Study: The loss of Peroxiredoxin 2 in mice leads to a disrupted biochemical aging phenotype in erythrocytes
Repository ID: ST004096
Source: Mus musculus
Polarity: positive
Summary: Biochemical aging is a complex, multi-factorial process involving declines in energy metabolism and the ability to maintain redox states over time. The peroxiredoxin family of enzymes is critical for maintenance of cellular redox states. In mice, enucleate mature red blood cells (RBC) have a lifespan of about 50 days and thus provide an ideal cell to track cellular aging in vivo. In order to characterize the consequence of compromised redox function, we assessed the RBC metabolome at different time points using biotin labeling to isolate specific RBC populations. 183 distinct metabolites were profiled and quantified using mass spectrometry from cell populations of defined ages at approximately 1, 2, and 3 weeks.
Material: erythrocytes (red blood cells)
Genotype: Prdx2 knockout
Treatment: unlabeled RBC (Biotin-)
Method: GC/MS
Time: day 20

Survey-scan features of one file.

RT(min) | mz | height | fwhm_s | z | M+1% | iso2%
5.00 | 146.7 | 2.7e5 | 2 | - | - | -
5.01 | 143.7 | 9.6e4 | 1 | - | - | -
5.01 | 56.2 | 8.8e4 | 3 | - | - | -
5.01 | 116.0 | 7.6e4 | 2 | - | - | -
5.01 | 146.0 | 1.1e5 | 1 | - | - | -
5.01 | 129.5 | 1.1e5 | 2 | - | - | -
5.01 | 116.9 | 9.9e4 | 1 | - | - | -
5.01 | 203.0 | 7.1e4 | 2 | - | - | -
5.02 | 117.2 | 6.8e4 | 2 | - | - | -
5.02 | 210.2 | 6.7e4 | 1 | 1 | 15 | -
5.03 | 59.1 | 1.7e5 | 2 | - | - | -
5.03 | 251.1 | 1.5e5 | 1 | 1 | 26 | 26
5.03 | 206.4 | 1.1e5 | 2 | - | - | -
5.03 | 339.1 | 9.3e4 | 1 | 1 | 30 | -
5.03 | 249.0 | 7.6e4 | 2 | 1 | 19 | -
5.03 | 266.1 | 1.3e5 | 1 | - | - | -
5.03 | 193.1 | 9.9e4 | 2 | - | - | -
5.03 | 353.6 | 8.5e4 | 1 | - | - | -
5.03 | 250.7 | 8.0e4 | 2 | - | - | -
5.03 | 205.4 | 6.8e4 | 2 | - | - | -
5.04 | 354.2 | 1.1e5 | 1 | - | - | -
5.07 | 281.2 | 1.7e5 | 7 | - | - | -
5.07 | 70.1 | 7.0e4 | 3 | - | - | -
5.08 | 116.1 | 2.5e5 | 1 | - | - | -
5.08 | 100.0 | 7.8e4 | 3 | - | - | -
5.08 | 186.3 | 1.4e5 | 1 | - | - | -
5.10 | 86.2 | 2.9e5 | 1 | - | - | -
5.10 | 96.0 | 8.8e4 | 3 | - | - | -
5.10 | 131.2 | 7.5e4 | 3 | - | - | -
5.10 | 69.0 | 2.6e5 | 1 | - | - | -
5.10 | 231.3 | 2.5e5 | 1 | 1 | 17 | -
5.10 | 216.2 | 2.0e5 | 1 | 1 | 18 | -
5.10 | 59.1 | 1.6e5 | 3 | - | - | -
5.10 | 133.1 | 1.2e5 | 2 | - | - | -
5.10 | 130.9 | 9.0e4 | 3 | - | - | -
5.10 | 77.7 | 8.1e4 | 2 | - | - | -
5.10 | 189.1 | 7.6e4 | 1 | - | - | -
5.11 | 230.9 | 1.2e5 | 1 | - | - | -
5.11 | 87.1 | 6.5e4 | 2 | - | - | -
5.11 | 267.1 | 9.8e4 | 2 | - | - | -
5.12 | 193.2 | 1.0e5 | 2 | - | - | -
5.12 | 355.0 | 1.5e5 | 2 | 1 | 31 | -
5.12 | 266.8 | 1.1e5 | 2 | - | - | -
5.12 | 190.3 | 1.1e5 | 2 | - | - | -
5.12 | 206.3 | 1.0e5 | 2 | - | - | -
5.13 | 204.1 | 1.3e5 | 1 | - | - | -
5.13 | 149.1 | 1.2e5 | 1 | - | - | -
5.13 | 120.0 | 1.0e5 | 1 | - | - | -
5.13 | 56.2 | 7.8e4 | 4 | - | - | -
5.14 | 72.1 | 3.2e5 | 4 | - | - | -
5.15 | 119.4 | 7.4e4 | 1 | - | - | -
5.16 | 86.1 | 6.6e4 | 4 | - | - | -
5.16 | 69.1 | 8.9e4 | 3 | - | - | -
5.16 | 84.0 | 7.3e4 | 1 | - | - | -
5.17 | 281.1 | 1.5e5 | 1 | 1 | 21 | -
5.20 | 191.8 | 9.5e4 | 1 | - | - | -
5.21 | 205.8 | 6.4e4 | 1 | - | - | -
5.21 | 192.2 | 2.9e5 | 2 | - | - | -
5.21 | 100.0 | 2.2e5 | 1 | - | - | -
5.21 | 242.1 | 2.1e5 | 1 | - | - | -
5.21 | 74.1 | 2.0e5 | 2 | - | - | -
5.21 | 193.1 | 1.1e5 | 2 | - | - | -
5.21 | 241.1 | 8.7e4 | 1 | - | - | -
5.22 | 70.1 | 7.5e4 | 1 | - | - | -
5.22 | 243.1 | 6.8e4 | 1 | - | - | -
5.22 | 72.3 | 3.4e5 | 3 | - | - | -
5.22 | 206.5 | 1.3e5 | 2 | - | - | -
5.22 | 96.1 | 1.0e5 | 4 | - | - | -
5.22 | 58.1 | 7.8e4 | 1 | - | - | -
5.23 | 187.4 | 6.8e4 | 2 | - | - | -
5.24 | 117.1 | 2.3e5 | 1 | 1 | 8 | -
5.24 | 209.1 | 1.1e5 | 2 | - | - | -
5.25 | 148.2 | 1.4e5 | 2 | - | - | -
5.25 | 191.2 | 1.3e5 | 2 | - | - | -
5.25 | 193.1 | 8.5e4 | 1 | - | - | -
5.25 | 189.0 | 7.3e4 | 3 | - | - | -
5.25 | 66.1 | 7.5e4 | 2 | - | - | -
5.27 | 221.2 | 7.6e4 | 1 | - | - | -
5.28 | 205.3 | 1.1e5 | 1 | - | - | -
5.28 | 149.1 | 9.8e4 | 3 | - | - | -
5.28 | 170.3 | 6.7e4 | 2 | - | - | -
5.30 | 206.4 | 1.1e5 | 3 | - | - | -
5.30 | 281.1 | 3.3e5 | 2 | 1 | 16 | 22
5.31 | 132.8 | 1.0e5 | 1 | - | - | -
5.31 | 96.1 | 9.8e4 | 2 | - | - | -
5.31 | 72.4 | 3.6e5 | 3 | - | - | -
5.31 | 188.2 | 2.5e5 | 2 | - | - | -
5.31 | 79.1 | 1.7e5 | 1 | - | - | -
5.31 | 216.3 | 1.4e5 | 2 | - | - | -
5.31 | 66.1 | 1.4e5 | 2 | - | - | -
5.31 | 105.3 | 1.2e5 | 2 | - | - | -
5.31 | 59.0 | 1.0e5 | 2 | - | - | -
5.31 | 145.6 | 9.6e4 | 2 | - | - | -
5.31 | 86.0 | 7.1e4 | 1 | - | - | -
5.31 | 116.1 | 6.6e4 | 2 | - | - | -
5.32 | 78.0 | 3.4e5 | 1 | - | - | -
5.32 | 90.1 | 3.2e5 | 1 | - | - | -
5.32 | 104.9 | 2.9e5 | 2 | - | - | -
5.32 | 146.4 | 2.5e5 | 1 | - | - | -
5.32 | 93.0 | 2.1e5 | 2 | 1 | 13 | -
5.32 | 89.2 | 1.8e5 | 1 | - | - | -
5.32 | 84.1 | 1.8e5 | 1 | 1 | 12 | -
5.32 | 57.2 | 1.6e5 | 1 | - | - | -
5.32 | 103.1 | 1.4e5 | 1 | - | - | -
5.32 | 51.1 | 1.2e5 | 1 | - | - | -
5.32 | 119.1 | 1.2e5 | 1 | - | - | -
5.32 | 63.1 | 1.1e5 | 1 | - | - | -
5.32 | 114.0 | 1.0e5 | 2 | - | - | -
5.32 | 106.2 | 9.8e4 | 1 | - | - | -
5.32 | 115.0 | 9.8e4 | 1 | - | - | -
5.32 | 120.1 | 8.6e4 | 3 | - | - | -
5.32 | 117.1 | 7.5e4 | 1 | - | - | -
5.32 | 55.1 | 7.3e4 | 2 | - | - | -
5.32 | 89.7 | 1.7e5 | 1 | - | - | -
5.32 | 76.1 | 1.3e5 | 2 | - | - | -
5.32 | 216.2 | 1.1e5 | 1 | - | - | -
5.32 | 132.0 | 9.4e4 | 1 | - | - | -
5.32 | 70.1 | 8.8e4 | 1 | - | - | -
5.32 | 88.7 | 7.9e4 | 2 | - | - | -
5.32 | 53.1 | 6.7e4 | 1 | - | - | -
5.32 | 64.1 | 6.7e4 | 1 | - | - | -
5.32 | 50.3 | 6.6e4 | 2 | - | - | -
5.33 | 71.1 | 7.7e4 | 2 | - | - | -
5.34 | 188.4 | 1.1e5 | 1 | - | - | -
5.35 | 130.1 | 9.7e4 | 1 | - | - | -
5.37 | 188.1 | 2.9e5 | 1 | 1 | 13 | -
5.37 | 144.1 | 2.0e5 | 1 | - | - | -
5.37 | 202.2 | 1.2e5 | 1 | - | - | -
5.37 | 146.1 | 8.4e4 | 1 | - | - | -
5.37 | 193.1 | 8.0e4 | 3 | - | - | -
5.37 | 145.2 | 7.9e4 | 2 | - | - | -
5.40 | 206.4 | 1.5e5 | 2 | - | - | -
5.41 | 209.1 | 1.3e5 | 2 | - | - | -
5.41 | 148.1 | 2.7e5 | 1 | - | - | -
5.41 | 261.2 | 2.4e5 | 1 | - | - | -
5.41 | 133.0 | 1.9e5 | 2 | - | - | -
5.41 | 76.2 | 1.3e5 | 2 | - | - | -
5.41 | 276.1 | 1.2e5 | 1 | - | - | -
5.41 | 190.2 | 8.5e4 | 2 | - | - | -
5.41 | 190.6 | 8.4e4 | 4 | - | - | -
5.41 | 101.1 | 7.3e4 | 2 | - | - | -
5.41 | 244.6 | 7.3e4 | 1 | - | - | -
5.42 | 151.1 | 3.2e5 | 1 | 1 | 12 | -
5.42 | 146.4 | 3.0e5 | 2 | - | - | -
5.42 | 245.2 | 2.8e5 | 1 | - | - | -
5.42 | 205.2 | 2.6e5 | 1 | - | - | -
5.42 | 149.2 | 2.0e5 | 1 | 1 | 10 | -
5.42 | 232.2 | 2.0e5 | 1 | - | - | -
5.42 | 226.1 | 1.9e5 | 1 | - | - | -
5.42 | 171.1 | 1.8e5 | 1 | - | - | -
5.42 | 100.1 | 1.6e5 | 2 | - | - | -
5.42 | 59.1 | 1.5e5 | 1 | - | - | -
5.42 | 220.6 | 1.4e5 | 2 | - | - | -
5.42 | 246.0 | 1.2e5 | 2 | - | - | -
5.42 | 262.1 | 1.2e5 | 1 | - | - | -
5.42 | 204.3 | 1.1e5 | 1 | - | - | -
5.42 | 252.0 | 1.1e5 | 1 | - | - | -
5.42 | 224.1 | 1.1e5 | 1 | - | - | -
5.42 | 189.3 | 9.1e4 | 1 | - | - | -
5.42 | 65.8 | 7.4e4 | 1 | - | - | -
5.42 | 150.0 | 7.0e4 | 1 | - | - | -
5.42 | 172.7 | 6.7e4 | 1 | - | - | -
5.42 | 130.1 | 2.1e5 | 1 | - | - | -
5.42 | 191.1 | 2.0e5 | 1 | - | - | -
5.42 | 220.2 | 1.9e5 | 2 | - | - | -
5.42 | 168.0 | 1.9e5 | 1 | 1 | 19 | -
5.42 | 131.2 | 1.2e5 | 2 | - | - | -
5.42 | 193.0 | 9.8e4 | 1 | - | - | -
5.42 | 159.1 | 9.2e4 | 1 | 1 | 20 | -
5.42 | 231.4 | 7.8e4 | 1 | - | - | -
5.42 | 173.1 | 7.1e4 | 2 | - | - | -
5.42 | 116.0 | 6.4e4 | 1 | - | - | -
5.42 | 205.8 | 6.4e4 | 2 | - | - | -
5.43 | 130.6 | 7.0e4 | 2 | - | - | -
5.43 | 57.2 | 1.2e5 | 1 | - | - | -
5.45 | 112.0 | 2.0e5 | 2 | 1 | 6 | -
5.45 | 98.2 | 1.7e5 | 2 | - | - | -
5.45 | 125.0 | 1.4e5 | 1 | - | - | -
5.45 | 83.2 | 6.6e4 | 2 | - | - | -
5.45 | 72.1 | 2.9e5 | 4 | - | - | -
5.45 | 112.3 | 9.5e4 | 2 | 1 | 13 | -
5.45 | 96.1 | 8.9e4 | 3 | - | - | -
5.45 | 85.1 | 7.1e4 | 3 | - | - | -
5.45 | 206.6 | 1.6e5 | 2 | - | - | -
5.45 | 69.0 | 1.5e5 | 8 | - | - | -
5.45 | 55.1 | 1.3e5 | 3 | - | - | -
5.45 | 58.1 | 1.3e5 | 5 | - | - | -
5.45 | 86.0 | 1.2e5 | 1 | - | - | -
5.45 | 82.2 | 7.6e4 | 2 | - | - | -
5.46 | 54.1 | 8.3e4 | 2 | - | - | -
5.47 | 86.2 | 7.1e4 | 2 | - | - | -
5.47 | 146.6 | 1.1e5 | 2 | - | - | -
5.48 | 120.1 | 9.1e4 | 2 | - | - | -
5.48 | 211.3 | 7.5e4 | 1 | 1 | 22 | -
5.49 | 281.2 | 2.0e5 | 1 | - | - | -
5.50 | 193.2 | 8.3e4 | 1 | - | - | -
5.52 | 176.2 | 1.4e5 | 2 | - | - | -
5.52 | 218.3 | 1.1e5 | 2 | 1 | 25 | -
5.52 | 117.0 | 7.9e4 | 2 | - | - | -
5.52 | 177.2 | 7.1e4 | 2 | - | - | -
